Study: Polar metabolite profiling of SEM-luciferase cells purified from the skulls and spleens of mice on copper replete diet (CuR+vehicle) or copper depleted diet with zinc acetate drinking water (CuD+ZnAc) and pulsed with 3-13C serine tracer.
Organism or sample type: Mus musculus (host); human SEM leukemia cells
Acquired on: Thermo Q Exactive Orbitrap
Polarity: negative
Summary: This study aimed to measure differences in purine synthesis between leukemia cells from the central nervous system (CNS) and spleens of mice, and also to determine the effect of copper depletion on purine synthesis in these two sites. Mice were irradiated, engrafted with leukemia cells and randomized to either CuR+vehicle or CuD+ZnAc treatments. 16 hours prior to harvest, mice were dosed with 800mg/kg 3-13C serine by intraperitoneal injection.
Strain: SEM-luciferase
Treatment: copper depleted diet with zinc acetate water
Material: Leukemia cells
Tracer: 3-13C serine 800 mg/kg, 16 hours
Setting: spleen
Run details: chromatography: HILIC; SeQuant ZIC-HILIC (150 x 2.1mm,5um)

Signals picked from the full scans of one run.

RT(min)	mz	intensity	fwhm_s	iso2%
3.87	790.971	6.4e6	10	-
3.87	259.971	4.9e6	21	-
3.89	138.020	3.6e7	111	-
3.89	87.885	3.0e7	13	-
3.91	258.000	1.0e7	55	-
3.91	395.001	7.4e6	91	-
3.91	257.960	6.7e6	17	-
3.91	394.924	4.9e6	14	-
3.91	84.975	3.8e6	39	-
3.92	206.990	5.3e6	97	-
3.96	110.991	1.3e8	13	-
3.96	174.002	5.1e6	58	-
3.96	153.989	4.0e6	56	-
3.98	198.990	1.9e7	106	-
3.98	233.977	4.3e6	48	-
4.00	301.012	1.1e7	100	-
4.00	353.975	5.8e6	45	-
4.00	123.995	5.5e6	36	-
4.00	236.969	4.6e6	99	-
4.00	258.004	4.3e6	5	-
4.02	151.981	1.0e7	85	-
4.04	87.884	2.9e7	32	-
4.04	308.991	9.4e6	103	-
4.04	262.989	4.5e6	41	-
4.04	202.987	4.2e6	62	-
4.08	257.873	5.7e6	7	-
4.10	110.991	1.3e8	18	-
4.12	87.884	2.2e7	8	-
4.12	257.956	4.2e6	7	-
4.14	110.991	1.3e8	8	-
4.14	155.993	2.7e7	107	-
4.14	154.997	5.2e6	49	-
4.15	171.015	9.7e6	21	-
4.15	212.984	7.7e6	105	-
4.15	139.986	5.1e6	103	-
4.17	154.004	3.8e6	22	-
4.19	790.972	6.6e6	10	-
4.19	134.007	4.8e6	21	-
4.23	394.993	2.2e7	95	-
4.23	204.979	1.4e7	105	-
4.23	791.002	6.8e6	36	-
4.23	201.021	4.5e6	45	-
4.25	308.982	6.5e7	103	-
4.25	171.988	1.3e7	106	-
4.25	123.999	1.1e7	95	-
4.25	277.996	9.0e6	31	-
4.25	278.984	5.1e6	83	-
4.25	212.018	3.7e6	32	-
4.27	260.993	3.6e7	93	-
4.27	200.014	3.6e6	69	-
4.29	394.924	4.0e6	32	-
4.31	794.940	2.2e7	67	-
4.31	277.976	9.7e6	108	-
4.31	154.997	5.6e6	17	-
4.33	307.990	9.5e7	105	-
4.33	257.960	5.3e6	20	-
4.33	394.751	4.2e6	10	-
4.35	261.996	7.9e6	40	-
4.38	790.972	6.8e6	12	-
4.42	394.966	3.4e9	101	8
4.42	790.943	9.8e8	70	24
4.42	306.986	7.4e8	106	-
4.42	153.997	5.4e8	107	-
4.42	87.885	3.7e7	23	-
4.42	87.997	1.2e7	68	-
4.42	795.941	6.6e6	39	-
4.42	321.986	6.5e6	26	-
4.42	232.993	5.9e6	24	-
4.42	395.175	4.4e6	40	-
4.42	184.023	3.9e6	30	-
4.42	259.971	3.9e6	9	-
4.44	276.988	4.7e7	80	-
4.44	87.995	6.0e6	53	-
4.44	88.105	4.3e6	80	-
4.44	243.985	3.4e6	23	-
4.46	110.991	1.2e8	8	-
4.48	394.988	1.8e7	68	-
4.50	106.996	1.4e7	113	-
4.50	309.985	9.7e6	101	-
4.50	139.023	4.4e6	36	-
4.52	87.885	2.9e7	10	-
4.52	394.945	2.4e7	90	-
4.52	398.957	6.9e6	29	-
4.52	98.743	6.0e6	101	-
4.52	154.996	4.3e6	8	-
4.52	394.757	4.3e6	17	-
4.54	197.983	4.6e6	13	-
4.54	138.992	3.8e6	18	-
4.58	261.975	1.2e7	12	-
4.58	226.009	4.6e6	23	-
4.58	257.960	4.1e6	17	-
4.58	258.999	3.7e6	7	-
4.60	201.992	9.2e6	102	-
4.60	257.871	7.1e6	15	-
4.60	258.004	5.2e6	29	-
4.60	258.097	4.1e6	12	-
4.61	110.991	1.2e8	6	-
4.61	153.993	8.7e6	66	-
4.61	153.993	8.2e6	30	-
4.61	154.996	4.7e6	9	-
4.65	228.013	2.6e7	45	-
4.67	272.003	1.1e7	29	-
4.67	269.040	9.0e6	47	-
4.67	813.927	5.9e6	56	-
4.67	311.169	5.7e6	33	-
4.67	258.091	3.8e6	22	-
4.69	181.992	4.4e6	26	-
4.71	184.961	6.7e6	31	-
4.73	147.030	6.6e6	13	-
4.77	148.994	8.6e6	25	-
4.77	137.105	5.7e6	17	-
4.77	814.922	3.7e6	43	-
4.81	812.925	1.3e7	63	-
4.81	153.993	3.6e6	16	-
4.83	178.992	2.0e7	39	-
4.83	325.185	7.0e6	33	-
4.84	416.948	8.8e6	85	-
4.88	426.938	2.5e7	32	15
4.98	275.014	1.7e7	99	-
4.98	124.994	5.7e6	29	-
5.13	87.885	9.9e6	13	-
5.19	759.974	3.7e6	87	-
5.21	110.991	4.1e7	20	-
5.27	177.041	8.4e6	21	-
5.27	89.025	6.0e6	60	-
5.31	758.972	1.2e7	88	-
5.31	87.885	1.0e7	7	-
5.36	129.020	2.3e7	8	-
5.38	87.885	8.0e6	13	-
5.40	139.990	8.4e6	15	-
5.42	142.999	1.7e7	8	-
5.42	111.009	1.0e7	8	-
5.42	87.884	5.2e6	10	-
5.48	145.015	6.4e6	10	-
5.48	85.030	4.9e6	12	-
5.50	129.020	3.6e7	10	2
5.50	233.031	1.7e7	27	-
5.50	99.009	1.3e7	15	-
5.50	111.009	1.2e7	17	-
5.50	112.988	1.1e7	23	-
5.50	147.030	8.9e6	41	-
5.50	391.034	7.1e6	25	-
5.50	347.027	3.8e6	15	-
5.56	173.010	2.6e7	25	2
5.56	190.036	8.3e6	19	-
5.58	191.020	1.1e7	28	-
5.58	85.030	3.7e6	6	-
5.59	145.015	6.6e6	15	-
5.59	409.044	4.5e6	16	-
5.63	89.025	3.8e6	5	-
5.73	169.992	2.6e7	19	-
5.75	89.025	3.6e6	9	-
5.79	128.036	8.1e6	74	-
5.88	122.086	3.5e6	16	-
5.90	87.885	5.7e6	12	-
5.90	138.020	5.0e6	31	-
5.90	112.988	3.6e6	9	-
5.92	139.990	3.5e6	12	-
5.98	141.017	3.4e6	36	-
6.02	128.036	8.4e6	12	-
6.02	75.009	6.4e6	5	-
6.06	75.009	1.0e7	15	-
6.06	89.025	5.2e6	15	-
6.06	114.056	4.2e6	16	-
6.08	128.036	8.5e6	24	-
6.08	586.994	8.4e6	62	-
6.10	101.025	5.0e6	8	-
6.14	362.994	1.6e7	98	-
6.15	364.992	1.7e8	13	8
6.17	173.010	2.9e7	15	-
6.17	391.034	1.1e7	15	3
6.17	321.002	7.1e6	12	9
6.17	101.025	6.2e6	5	-
6.17	119.035	3.6e6	16	-
6.19	274.001	2.3e7	9	12
6.19	230.011	7.4e6	9	8
6.19	123.999	6.7e6	21	4
6.19	518.965	3.8e6	13	11
6.21	333.020	1.3e7	12	9
6.21	289.030	6.7e6	13	5
6.21	383.048	5.8e6	36	-
6.21	112.988	3.6e6	50	-
6.23	303.037	8.5e6	17	85
6.23	181.992	8.4e6	25	5
6.23	111.009	7.6e6	66	-
6.25	129.020	4.0e7	51	1
6.25	461.076	7.9e6	23	5
6.25	242.029	6.3e6	9	5
6.25	99.009	5.4e6	46	-
6.25	201.041	3.8e6	42	-
6.27	261.062	1.6e8	17	2
6.27	171.030	3.0e7	18	-
6.27	138.986	1.5e7	16	-
6.29	105.020	5.5e7	12	1
6.29	190.094	1.0e7	13	-
6.29	219.032	7.6e6	10	-
6.29	138.002	4.5e6	27	-
6.31	375.075	4.3e6	13	-
6.31	243.051	3.7e6	24	-
6.33	94.981	6.2e6	9	-
6.38	147.030	1.6e7	74	-
6.38	323.063	1.2e7	23	-
6.44	130.015	1.0e7	8	-
6.46	259.047	6.5e6	32	-
6.46	255.234	4.5e6	67	-
6.46	87.009	3.8e6	33	-
6.52	325.185	9.0e6	75	-
6.52	198.990	6.7e6	68	-
6.54	94.981	8.7e6	14	-
6.62	311.170	7.2e6	76	-
6.62	339.201	4.7e6	76	-
6.67	128.036	6.7e6	5	-
6.69	130.015	1.4e7	38	-
6.69	99.009	3.5e6	8	-
6.71	106.996	5.5e6	37	-
6.77	105.020	4.3e6	53	-
6.79	363.039	6.8e6	29	-
6.81	195.051	1.3e7	23	2
6.81	367.070	3.8e6	13	-
6.83	94.981	1.2e7	17	-
6.83	106.996	5.2e6	29	-
6.85	334.048	8.4e6	28	-
6.85	138.986	6.7e6	20	-
6.89	173.010	3.9e7	31	-
6.90	337.059	1.0e7	23	-
6.90	128.036	6.5e6	9	-
6.92	165.041	5.0e7	32	2
6.92	309.064	1.3e7	25	-
6.92	355.053	5.4e6	25	-
6.92	339.075	4.4e6	22	-
6.94	163.025	1.4e8	24	1
6.94	103.004	3.4e7	23	1
6.94	320.999	8.3e6	20	11
6.94	280.057	5.4e6	29	-
6.94	327.058	4.4e6	25	-
6.94	308.068	3.6e6	24	-
6.98	135.030	2.6e8	30	1
6.98	136.034	1.2e7	30	-
6.98	145.015	9.4e6	31	-
7.00	335.044	3.6e7	28	-
7.00	153.997	3.2e7	16	-
7.02	279.054	6.0e7	29	-
7.02	307.049	5.5e7	23	-
7.02	278.057	1.4e7	29	-
7.02	306.052	1.4e7	23	-
7.02	94.981	1.2e7	12	-
7.04	129.020	2.2e7	14	-
7.04	88.041	3.7e6	27	-
7.08	365.994	3.5e6	22	-
7.10	94.981	1.1e7	10	-
7.17	190.036	2.1e7	65	-
7.17	289.996	1.2e7	32	-
7.19	154.015	6.9e6	21	-
7.29	309.047	9.4e6	15	4
7.29	281.052	6.8e6	13	-
7.31	339.058	4.3e6	24	-
7.33	319.049	5.0e6	18	-
7.37	145.008	6.8e6	10	-
7.37	337.042	4.8e6	22	-
7.37	289.038	3.7e6	14	-
7.39	92.928	5.5e6	26	-
7.39	94.925	4.3e6	30	-
7.40	115.004	4.2e7	9	-
7.42	128.036	7.4e6	25	-
7.42	71.014	4.6e6	13	-
7.44	226.013	4.5e6	49	-
7.44	144.007	4.1e6	29	-
7.44	175.017	3.8e6	18	-
7.46	145.022	5.0e6	24	-
7.48	145.009	1.1e7	17	-
7.50	145.019	1.1e7	25	-
7.52	255.048	1.2e7	14	13
7.52	161.010	4.6e6	32	-
7.52	144.966	3.5e6	11	-
7.52	145.060	3.5e6	20	-
7.56	145.015	1.8e9	24	1
7.56	291.037	1.4e7	22	-
7.56	182.988	8.3e6	23	-
7.58	180.991	2.5e7	24	-
7.58	214.997	6.8e6	25	-
7.60	115.004	5.5e7	21	-
7.60	145.009	1.1e7	18	-
7.61	87.009	1.2e7	22	-
7.61	71.014	5.2e6	14	-
7.63	197.808	3.4e6	24	-
7.65	99.009	6.7e6	52	-
7.69	135.030	2.3e7	10	-
7.69	278.999	5.7e6	11	-
7.69	105.019	4.2e6	30	-
7.71	226.997	8.2e7	18	31
7.71	142.999	3.8e7	31	-
7.71	208.986	1.9e7	42	35
7.71	242.080	7.6e6	16	-
7.71	231.052	6.1e6	11	-
7.71	182.010	4.8e6	56	-
7.71	163.074	4.4e6	14	-
7.71	71.014	3.6e6	6	-
7.73	128.036	9.5e6	24	-
7.73	175.017	8.3e6	13	-
7.73	292.073	7.8e6	16	37
7.73	323.063	5.9e6	26	-
7.75	183.007	4.0e6	38	-
7.77	165.041	2.4e8	10	1
7.77	98.967	6.3e6	9	-
7.77	311.063	4.2e6	8	-
7.79	365.054	5.6e6	17	-
7.81	339.075	2.8e7	9	37
7.81	331.073	1.5e7	29	-
7.81	349.059	1.0e7	16	-
7.81	338.079	6.5e6	9	-
7.86	96.970	1.7e7	18	-
7.86	334.077	6.5e6	29	-
7.86	98.967	5.8e6	15	-
7.88	106.996	3.9e6	16	-
7.90	255.993	4.3e6	12	8
7.92	168.013	1.2e7	13	-
7.92	265.057	5.4e6	17	-
7.92	249.026	4.1e6	25	-
7.94	94.981	7.2e6	9	-
7.98	87.009	6.1e6	8	-
7.98	124.008	5.2e6	5	-
7.98	435.079	3.7e6	15	-
8.00	96.970	1.1e7	9	-
8.00	232.984	4.5e6	17	31
8.02	257.982	1.3e7	22	-
8.02	339.059	3.7e6	23	-
8.02	346.057	3.7e6	10	-
8.06	191.020	5.1e7	20	-
8.06	367.053	3.8e7	16	-
8.06	375.039	1.9e7	7	-
8.06	245.031	1.1e7	15	-
8.07	374.043	8.2e6	65	-
8.07	391.034	4.8e6	15	-
8.07	119.035	4.8e6	15	-
8.09	501.217	3.5e6	23	-
8.11	124.008	7.8e7	6	4
8.13	175.032	6.0e7	32	-
8.13	300.040	4.3e7	14	5
8.13	271.005	4.2e6	10	-
8.15	322.022	1.1e7	14	-
8.15	71.014	7.4e6	7	-
8.19	175.025	9.7e9	9	-
8.19	87.009	3.4e7	8	-
8.19	174.018	3.4e7	37	-
8.19	211.002	1.1e7	33	-
8.19	86.001	3.6e6	8	-
8.25	175.018	7.2e7	28	-
8.25	175.015	3.6e7	23	-
8.25	175.038	1.7e7	33	-
8.27	71.014	7.5e6	7	-
8.29	175.087	2.1e7	8	-
8.29	174.961	1.3e7	6	-
8.30	351.058	3.4e8	32	3
8.30	115.004	2.3e8	25	-
8.30	112.988	8.8e6	16	-
8.32	175.025	1.1e10	13	1
8.32	113.025	1.8e7	32	-
8.34	87.009	4.3e7	14	-
8.36	175.010	1.2e7	21	-
8.36	174.999	7.7e6	28	-
8.36	175.050	6.6e6	31	-
8.38	174.963	2.2e7	18	-
8.38	175.089	1.8e7	8	-
8.38	212.999	3.6e6	32	-
8.40	175.058	3.9e6	28	-
8.40	86.001	3.5e6	20	-
8.42	178.032	1.1e7	34	-
8.44	71.014	8.7e6	20	-
8.46	175.019	6.7e7	6	-
8.52	373.040	5.0e7	40	-
8.53	112.988	1.1e7	31	-
8.53	389.014	6.2e6	32	-
8.55	175.022	1.4e8	9	-
8.59	153.997	5.9e7	15	-
8.59	87.009	2.9e7	7	-
8.61	156.023	3.4e7	5	-
8.61	127.004	2.2e7	53	-
8.61	277.057	1.3e7	31	-
8.61	99.009	8.5e6	30	-
8.61	360.047	6.0e6	24	-
8.63	489.086	1.5e7	13	-
8.63	358.048	1.1e7	53	-
8.63	665.120	9.7e6	10	18
8.65	406.010	5.5e6	13	-
8.67	359.044	4.4e7	52	-
8.67	129.020	3.3e7	11	-
8.67	573.033	9.4e6	11	-
8.67	627.116	5.9e6	9	25
8.67	511.068	3.7e6	13	-
8.67	687.104	3.6e6	11	-
8.69	313.054	1.3e8	13	14
8.69	156.023	6.9e7	10	-
8.69	146.046	4.1e7	11	-
8.69	138.020	1.5e7	13	-
8.69	164.012	7.8e6	10	-
8.69	291.084	5.5e6	14	-
8.69	490.088	4.2e6	10	-
8.69	505.064	3.7e6	9	-
8.71	154.999	2.7e7	32	-
8.71	128.036	1.3e7	10	-
